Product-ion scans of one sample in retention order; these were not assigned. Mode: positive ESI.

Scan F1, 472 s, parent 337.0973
91.050 : 607
100.064 : 448
109.101 : 290
113.085 : 374
141.153 : 551
151.090 : 495
155.160 : 271
157.111 : 561
221.228 : 505
223.168 : 607
235.193 : 299
237.114 : 561
241.229 : 393
273.251 : 355
277.085 : 187
292.246 : 402
293.213 : 383
293.311 : 645
307.238 : 570
307.260 : 1000
307.297 : 607
335.141 : 729
335.185 : 448
335.231 : 841
335.411 : 374

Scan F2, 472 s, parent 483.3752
98.064 : 81
101.068 : 61
141.081 : 79
141.097 : 79
157.099 : 67
157.121 : 55
163.122 : 73
163.141 : 72
169.145 : 58
175.133 : 65
192.104 : 56
204.223 : 59
205.064 : 61
209.116 : 63
223.028 : 55
223.114 : 87
227.170 : 87
229.128 : 76
239.179 : 55
239.253 : 50
267.308 : 51
281.253 : 80
326.178 : 56
445.389 : 55
454.318 : 64
463.325 : 75
463.412 : 51
468.382 : 50
480.283 : 72
480.362 : 77
481.243 : 121
481.323 : 377
481.361 : 504
481.420 : 117
481.482 : 48
483.379 : 1000

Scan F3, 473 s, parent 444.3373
95.085 : 30
96.079 : 33
97.065 : 33
115.115 : 68
117.091 : 133
121.110 : 31
125.095 : 31
133.096 : 30
135.115 : 32
150.123 : 32
153.092 : 51
157.147 : 37
161.121 : 34
166.107 : 32
168.059 : 33
170.117 : 34
173.090 : 40
173.118 : 30
174.154 : 31
175.126 : 71
176.112 : 32
196.138 : 64
203.177 : 44
219.210 : 36
231.189 : 30
237.216 : 32
271.231 : 31
273.204 : 44
309.223 : 38
325.151 : 30
414.365 : 36
425.328 : 36
425.366 : 34
427.317 : 38
427.347 : 39
444.339 : 1000

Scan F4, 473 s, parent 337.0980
119.091 : 483
125.109 : 577
175.122 : 812
187.138 : 671
213.200 : 753
247.228 : 776
291.266 : 471
291.290 : 577
293.258 : 577
294.103 : 789
303.303 : 224
307.257 : 600
321.325 : 624
335.154 : 1000
335.188 : 930
335.262 : 965

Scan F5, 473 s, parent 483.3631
95.103 : 150
111.048 : 161
119.088 : 166
125.059 : 119
139.062 : 164
141.048 : 133
143.055 : 154
166.091 : 150
177.126 : 249
183.132 : 124
187.144 : 143
191.174 : 126
192.163 : 133
198.104 : 135
203.130 : 164
207.090 : 164
208.093 : 128
209.064 : 140
209.118 : 209
243.253 : 121
244.123 : 133
281.243 : 157
303.181 : 133
314.201 : 126
327.270 : 169
335.274 : 116
339.294 : 147
353.217 : 133
398.243 : 154
421.281 : 226
444.425 : 124
465.355 : 140
465.404 : 109
481.227 : 197
481.296 : 140
481.357 : 1000

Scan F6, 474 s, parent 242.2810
99.118 : 480
109.103 : 1000
111.113 : 368
122.065 : 424
125.099 : 296
177.166 : 440
195.182 : 456
201.184 : 392
215.176 : 568
215.208 : 672

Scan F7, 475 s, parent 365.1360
99.080 : 769
99.117 : 736
123.115 : 549
149.000 : 604
181.081 : 231
185.113 : 165
209.156 : 505
211.089 : 384
233.135 : 538
245.234 : 505
247.208 : 923
248.123 : 626
253.210 : 319
265.141 : 461
266.161 : 319
267.141 : 571
284.187 : 352
291.191 : 648
306.235 : 450
323.258 : 418
347.284 : 527
348.288 : 363
358.771 : 176
363.252 : 1000
363.278 : 648

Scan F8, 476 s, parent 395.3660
95.047 : 650
95.083 : 902
109.101 : 417
110.071 : 276
111.115 : 282
121.098 : 423
141.089 : 1000
143.070 : 350
158.853 : 343
159.099 : 337
161.124 : 399
165.087 : 331
191.132 : 239
197.135 : 301
201.157 : 350
213.156 : 227
214.168 : 337
231.207 : 411
242.195 : 331
252.205 : 294
255.196 : 233
283.244 : 601
299.207 : 209
302.287 : 301
307.221 : 313
311.220 : 460
319.226 : 245
323.178 : 251
338.217 : 221
350.301 : 221
359.248 : 258
376.071 : 258
377.315 : 251
379.336 : 454
393.284 : 515
393.304 : 485

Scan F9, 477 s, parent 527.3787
95.053 : 127
95.089 : 227
109.099 : 161
123.124 : 132
151.115 : 278
157.098 : 130
173.137 : 180
175.146 : 145
175.174 : 141
187.148 : 635
193.168 : 219
201.162 : 408
202.165 : 212
203.174 : 159
213.160 : 215
216.186 : 177
227.163 : 122
269.223 : 313
270.225 : 132
311.243 : 121
329.253 : 240
330.243 : 183
339.238 : 135
353.291 : 127
357.235 : 294
358.246 : 153
389.323 : 349
407.336 : 256
449.347 : 786
449.398 : 114
450.334 : 185
467.352 : 1000
468.342 : 212
468.372 : 225
469.377 : 264
525.369 : 175

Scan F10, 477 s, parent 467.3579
95.080 : 425
109.103 : 549
113.102 : 496
119.086 : 333
135.119 : 1000
155.102 : 333
165.123 : 438
167.089 : 346
175.112 : 320
177.168 : 595
183.137 : 346
187.149 : 614
201.168 : 699
205.174 : 556
217.196 : 556
219.156 : 471
219.195 : 392
225.162 : 333
234.196 : 444
241.240 : 320
242.202 : 366
269.254 : 372
311.157 : 366
311.239 : 372
327.137 : 425
329.271 : 418
351.344 : 379
377.255 : 327
407.291 : 425
409.333 : 327
435.335 : 327
449.340 : 745
449.366 : 732
450.347 : 856
465.350 : 810
465.420 : 340

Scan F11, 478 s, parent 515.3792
95.047 : 65
109.099 : 79
133.099 : 82
161.131 : 74
171.098 : 128
179.116 : 92
187.143 : 141
188.149 : 87
191.175 : 82
211.103 : 82
212.113 : 80
219.137 : 63
233.159 : 83
237.220 : 76
243.193 : 74
245.140 : 102
262.106 : 90
277.228 : 74
278.209 : 96
281.113 : 95
327.196 : 89
333.239 : 65
349.251 : 71
361.233 : 70
377.314 : 70
390.199 : 90
395.331 : 170
397.331 : 65
437.346 : 163
439.344 : 64
456.361 : 82
457.329 : 64
475.308 : 68
495.381 : 105
513.367 : 183
515.375 : 1000

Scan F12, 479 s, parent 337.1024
99.076 : 440
135.103 : 509
137.117 : 431
147.114 : 414
155.173 : 448
193.073 : 405
199.188 : 155
240.237 : 431
249.125 : 328
255.231 : 371
277.203 : 491
279.230 : 241
279.304 : 371
280.148 : 517
291.240 : 534
297.324 : 388
300.264 : 345
307.281 : 647
319.173 : 276
319.271 : 422
319.349 : 241
335.122 : 336
335.228 : 1000

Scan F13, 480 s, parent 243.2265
83.069 : 9
95.082 : 12
97.062 : 19
103.070 : 29
117.077 : 7
117.098 : 10
118.081 : 9
131.104 : 10
135.107 : 8
139.148 : 12
159.146 : 8
167.104 : 10
177.156 : 14
178.160 : 11
181.077 : 7
183.164 : 11
191.174 : 17
214.100 : 10
215.193 : 41
216.197 : 20
227.172 : 10
233.210 : 21
243.226 : 1000

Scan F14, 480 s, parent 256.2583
127.148 : 24
175.144 : 54
187.154 : 36
191.172 : 71
199.121 : 43
209.181 : 37
256.257 : 1000

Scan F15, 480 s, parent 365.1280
133.101 : 327
143.105 : 368
147.084 : 238
149.025 : 309
233.134 : 170
237.137 : 260
247.128 : 471
267.132 : 197
283.258 : 309
306.258 : 274
319.072 : 117
327.297 : 117
333.258 : 197
333.284 : 112
341.283 : 49
363.281 : 1000

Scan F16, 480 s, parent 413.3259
93.068 : 750
95.082 : 533
97.065 : 993
109.095 : 566
111.078 : 329
123.112 : 408
125.056 : 336
135.083 : 257
143.058 : 316
149.124 : 289
157.096 : 349
160.118 : 401
163.144 : 289
171.115 : 303
177.164 : 737
207.135 : 263
209.134 : 362
213.159 : 434
219.167 : 296
227.154 : 276
235.240 : 533
245.229 : 539
253.252 : 441
267.274 : 368
275.278 : 381
276.278 : 270
297.284 : 395
301.145 : 368
359.213 : 428
359.283 : 303
380.243 : 309
394.367 : 270
395.335 : 316
397.373 : 388
411.312 : 1000
411.379 : 677

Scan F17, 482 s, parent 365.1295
123.112 : 94
149.015 : 135
153.168 : 93
197.226 : 37
249.106 : 92
264.262 : 56
316.299 : 41
318.000 : 49
318.814 : 49
324.871 : 69
331.185 : 47
347.186 : 60
348.255 : 74
363.188 : 47
363.290 : 343
365.133 : 1000

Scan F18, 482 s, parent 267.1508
99.038 : 224
109.097 : 281
151.146 : 268
164.114 : 224
165.164 : 131
178.157 : 105
233.222 : 192
249.103 : 77
265.242 : 115
267.149 : 1000

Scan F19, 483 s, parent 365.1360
149.049 : 292
167.091 : 354
169.117 : 140
189.006 : 169
209.056 : 313
245.175 : 156
249.233 : 86
305.235 : 267
349.188 : 140
363.145 : 358
363.180 : 185
363.278 : 1000
363.343 : 362

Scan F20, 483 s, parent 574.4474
125.012 : 598
135.111 : 680
142.081 : 639
149.127 : 763
152.113 : 588
160.095 : 639
163.147 : 856
203.117 : 732
207.124 : 598
228.134 : 743
231.127 : 639
242.145 : 577
245.224 : 753
247.157 : 722
258.154 : 1000
258.208 : 794
259.154 : 980
263.188 : 629
271.164 : 660
279.222 : 866
281.034 : 753
281.072 : 598
285.166 : 557
348.275 : 670
357.267 : 546
398.290 : 609
402.324 : 804
403.325 : 577
404.212 : 588
413.190 : 567
429.371 : 598
521.398 : 546
555.375 : 691
571.364 : 557
571.436 : 835
572.433 : 701

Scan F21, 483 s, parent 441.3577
91.053 : 586
97.075 : 738
111.075 : 1000
126.059 : 657
135.115 : 546
143.101 : 707
168.081 : 354
169.118 : 374
179.064 : 626
187.130 : 495
192.184 : 566
195.091 : 343
203.168 : 556
209.148 : 475
227.126 : 323
229.158 : 495
231.165 : 727
239.171 : 293
249.188 : 384
301.214 : 293
358.289 : 677
387.242 : 364
393.223 : 424
399.251 : 202
405.330 : 434
405.373 : 444
423.334 : 283
425.269 : 414
425.337 : 727
426.360 : 323

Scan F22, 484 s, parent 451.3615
101.055 : 300
105.066 : 191
109.063 : 406
109.105 : 200
135.122 : 438
139.069 : 178
149.134 : 241
161.127 : 156
163.135 : 172
173.134 : 156
175.148 : 159
177.165 : 500
178.175 : 194
183.174 : 181
187.111 : 188
187.146 : 581
189.165 : 901
190.163 : 206
201.163 : 1000
202.172 : 175
203.183 : 203
215.188 : 325
219.199 : 191
229.131 : 250
241.202 : 200
242.206 : 203
245.215 : 216
255.216 : 322
291.224 : 213
295.267 : 309
347.309 : 197
349.292 : 178
391.332 : 297
411.329 : 281
429.357 : 253
449.337 : 444

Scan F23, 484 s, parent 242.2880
95.085 : 72
137.132 : 97
144.053 : 100
167.115 : 66
196.149 : 127
242.289 : 1000

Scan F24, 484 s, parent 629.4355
139.113 : 170
165.123 : 191
167.107 : 176
174.094 : 191
177.123 : 209
183.116 : 203
185.129 : 164
186.095 : 170
222.122 : 194
227.134 : 182
233.100 : 164
245.249 : 257
263.123 : 215
265.103 : 194
273.202 : 185
279.020 : 164
295.253 : 242
305.160 : 209
307.150 : 194
311.267 : 164
344.206 : 164
363.147 : 481
370.266 : 167
395.221 : 200
423.356 : 182
427.332 : 191
441.464 : 248
445.279 : 239
501.266 : 292
551.480 : 197
571.437 : 1000
572.431 : 585
585.418 : 200
598.889 : 200
627.389 : 328
627.445 : 499

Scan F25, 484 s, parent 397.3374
91.053 : 180
95.087 : 238
97.099 : 158
121.104 : 265
123.081 : 158
123.119 : 199
125.098 : 295
132.100 : 131
135.117 : 246
137.134 : 145
143.107 : 426
167.147 : 216
168.101 : 186
175.021 : 150
183.108 : 158
185.128 : 131
187.148 : 109
189.165 : 104
204.186 : 139
219.210 : 205
220.213 : 276
227.177 : 180
236.129 : 188
237.228 : 549
238.042 : 55
251.177 : 131
255.227 : 137
256.244 : 123
279.157 : 139
339.325 : 191
361.348 : 90
379.332 : 1000
380.323 : 134
380.409 : 150
395.367 : 202
397.338 : 781

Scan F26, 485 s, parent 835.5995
111.080 : 44
141.072 : 51
151.118 : 52
165.128 : 60
185.114 : 51
193.170 : 47
201.170 : 46
231.151 : 47
237.180 : 40
240.127 : 49
264.160 : 49
271.158 : 39
276.197 : 43
291.201 : 41
293.217 : 45
311.162 : 45
312.301 : 53
321.153 : 49
331.171 : 38
345.202 : 43
357.157 : 47
372.318 : 45
387.249 : 47
411.324 : 41
419.327 : 47
421.321 : 46
441.334 : 45
451.392 : 45
477.349 : 39
524.317 : 45
831.640 : 39
832.515 : 41
832.625 : 58
833.530 : 73
833.597 : 68
835.599 : 1000

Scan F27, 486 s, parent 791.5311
115.081 : 507
117.119 : 472
118.091 : 521
123.125 : 528
137.084 : 465
149.129 : 479
167.106 : 472
173.164 : 444
174.118 : 493
174.153 : 472
174.196 : 493
176.117 : 458
177.100 : 690
184.089 : 465
200.069 : 662
234.148 : 486
255.114 : 416
289.187 : 472
303.193 : 591
307.174 : 458
331.240 : 479
402.270 : 416
455.346 : 542
479.378 : 472
483.228 : 472
493.353 : 465
505.346 : 451
506.296 : 451
507.295 : 465
550.409 : 423
647.507 : 458
751.754 : 437
771.468 : 521
789.502 : 465
789.557 : 676
789.680 : 1000

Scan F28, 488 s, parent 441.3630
133.093 : 581
141.086 : 803
147.111 : 410
159.077 : 693
159.103 : 436
162.143 : 615
163.114 : 787
163.149 : 530
183.145 : 547
189.161 : 949
191.176 : 385
213.157 : 410
221.192 : 658
235.164 : 496
239.249 : 496
240.236 : 1000
243.176 : 632
261.223 : 427
265.191 : 513
287.227 : 881
289.320 : 436
299.273 : 410
311.148 : 487
311.219 : 385
313.319 : 881
369.285 : 573
369.310 : 444
379.342 : 461
407.372 : 444
411.318 : 419
420.379 : 419
422.345 : 564
423.377 : 641
424.345 : 444
439.336 : 632
439.421 : 436

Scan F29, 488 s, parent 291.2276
165.085 : 741
167.099 : 1000
232.118 : 852
233.084 : 975
249.127 : 494
275.099 : 679
289.151 : 716

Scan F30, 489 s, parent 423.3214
97.103 : 125
123.122 : 124
125.093 : 112
175.145 : 134
177.090 : 53
191.138 : 58
191.174 : 95
203.171 : 53
223.125 : 58
231.207 : 112
245.224 : 83
249.187 : 70
257.185 : 107
259.233 : 47
278.210 : 67
285.257 : 65
299.160 : 35
307.254 : 105
342.209 : 65
359.302 : 87
377.314 : 55
382.991 : 53
405.334 : 199
407.349 : 77
421.179 : 57
421.228 : 72
421.290 : 92
421.357 : 53
423.316 : 1000

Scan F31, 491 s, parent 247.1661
123.112 : 128
124.086 : 496
125.087 : 282
247.163 : 1000

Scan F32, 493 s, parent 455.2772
95.089 : 1000
121.100 : 671
128.152 : 591
133.105 : 977
135.081 : 477
136.126 : 637
139.071 : 580
149.130 : 546
165.064 : 819
169.087 : 750
179.104 : 671
187.093 : 682
201.168 : 534
207.142 : 705
207.177 : 443
227.174 : 546
239.119 : 534
247.199 : 432
259.203 : 477
266.247 : 477
267.275 : 523
271.175 : 421
291.236 : 511
301.246 : 568
309.135 : 546
323.261 : 454
361.339 : 637
363.173 : 523
393.241 : 602
416.397 : 421
418.271 : 819
435.333 : 466
437.344 : 398
437.402 : 637
440.375 : 568
453.334 : 466

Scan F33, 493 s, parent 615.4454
83.049 : 42
125.137 : 40
157.101 : 45
165.048 : 36
167.107 : 51
171.118 : 64
177.167 : 51
179.100 : 40
195.096 : 38
209.155 : 42
225.106 : 44
227.036 : 36
257.160 : 38
259.135 : 74
273.260 : 37
275.182 : 44
289.014 : 40
303.010 : 48
305.142 : 37
309.180 : 38
311.212 : 41
313.282 : 55
319.211 : 44
331.255 : 43
358.064 : 47
367.306 : 44
377.206 : 39
403.219 : 41
427.362 : 39
492.424 : 36
497.347 : 38
523.281 : 38
557.399 : 44
613.407 : 94
613.464 : 66
615.438 : 1000

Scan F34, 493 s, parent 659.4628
87.045 : 155
95.086 : 232
123.077 : 191
124.087 : 191
149.132 : 182
159.115 : 182
175.109 : 254
177.118 : 246
185.134 : 282
187.111 : 224
209.155 : 204
221.141 : 301
239.232 : 163
253.187 : 191
261.133 : 180
261.153 : 224
267.159 : 174
269.225 : 351
271.156 : 168
293.219 : 174
326.204 : 157
345.204 : 171
345.237 : 188
351.219 : 221
380.252 : 171
403.196 : 207
405.216 : 207
412.364 : 160
425.373 : 232
442.357 : 199
615.433 : 177
656.392 : 188
656.453 : 160
657.198 : 387
657.462 : 520
659.464 : 1000

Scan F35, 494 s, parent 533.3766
101.095 : 146
118.087 : 160
123.119 : 94
137.096 : 83
142.088 : 94
153.056 : 111
160.114 : 96
168.141 : 91
175.121 : 137
180.128 : 78
193.157 : 83
212.163 : 79
225.049 : 83
235.102 : 96
251.125 : 255
256.188 : 94
257.187 : 107
259.059 : 126
266.215 : 89
267.150 : 71
268.192 : 157
277.143 : 88
286.192 : 137
287.205 : 137
294.211 : 102
311.290 : 122
316.216 : 104
325.200 : 79
335.281 : 139
351.000 : 79
398.283 : 81
401.376 : 89
418.307 : 74
471.259 : 88
531.363 : 606
533.380 : 1000

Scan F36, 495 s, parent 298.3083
85.096 : 39
97.098 : 31
109.103 : 45
113.128 : 49
163.150 : 63
169.200 : 53
184.893 : 51
229.217 : 319
231.767 : 30
239.269 : 50
247.233 : 47
250.220 : 41
257.244 : 631
258.253 : 142
265.254 : 65
270.137 : 30
279.232 : 68
279.269 : 77
296.165 : 52
296.293 : 31
298.307 : 1000

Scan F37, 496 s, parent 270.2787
97.061 : 104
97.099 : 126
123.111 : 55
176.144 : 106
187.141 : 66
211.169 : 104
237.213 : 65
243.191 : 86
270.282 : 1000

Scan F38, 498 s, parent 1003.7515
87.044 : 36
97.101 : 35
100.038 : 32
101.097 : 48
115.113 : 346
117.091 : 106
154.058 : 29
159.138 : 57
170.123 : 35
173.152 : 1000
174.156 : 151
175.132 : 167
191.164 : 134
199.094 : 36
231.193 : 487
232.200 : 91
233.172 : 98
249.203 : 116
250.209 : 41
289.236 : 195
291.216 : 104
293.216 : 50
307.247 : 115
347.286 : 117
349.258 : 109
360.293 : 30
365.294 : 33
366.276 : 30
399.246 : 29
405.325 : 53
407.299 : 73
517.327 : 32
671.435 : 44
889.563 : 34
1001.657 : 39
1003.747 : 236

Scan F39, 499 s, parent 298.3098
113.131 : 158
161.128 : 109
197.193 : 38
203.167 : 141
210.120 : 217
247.222 : 129
257.245 : 897
258.246 : 240
268.145 : 109
282.174 : 176
296.331 : 106
298.313 : 1000

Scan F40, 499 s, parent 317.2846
107.068 : 812
111.115 : 565
123.109 : 446
125.098 : 317
127.112 : 763
149.059 : 693
177.157 : 782
182.127 : 446
189.164 : 386
191.146 : 436
211.133 : 723
215.176 : 1000
217.197 : 634
230.159 : 218
232.849 : 149
241.192 : 624
258.250 : 386
289.288 : 446
299.262 : 505
300.276 : 386
315.165 : 406

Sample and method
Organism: Homo sapiens
Instrument: maXis
Preparation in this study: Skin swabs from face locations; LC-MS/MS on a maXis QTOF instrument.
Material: facial skin swab
Time: day 1, 4 hours after first use
Treatment: Colgate facial cleanser
Dataset: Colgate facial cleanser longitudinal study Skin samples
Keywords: Facial cleanser, skin, temporal
Accession: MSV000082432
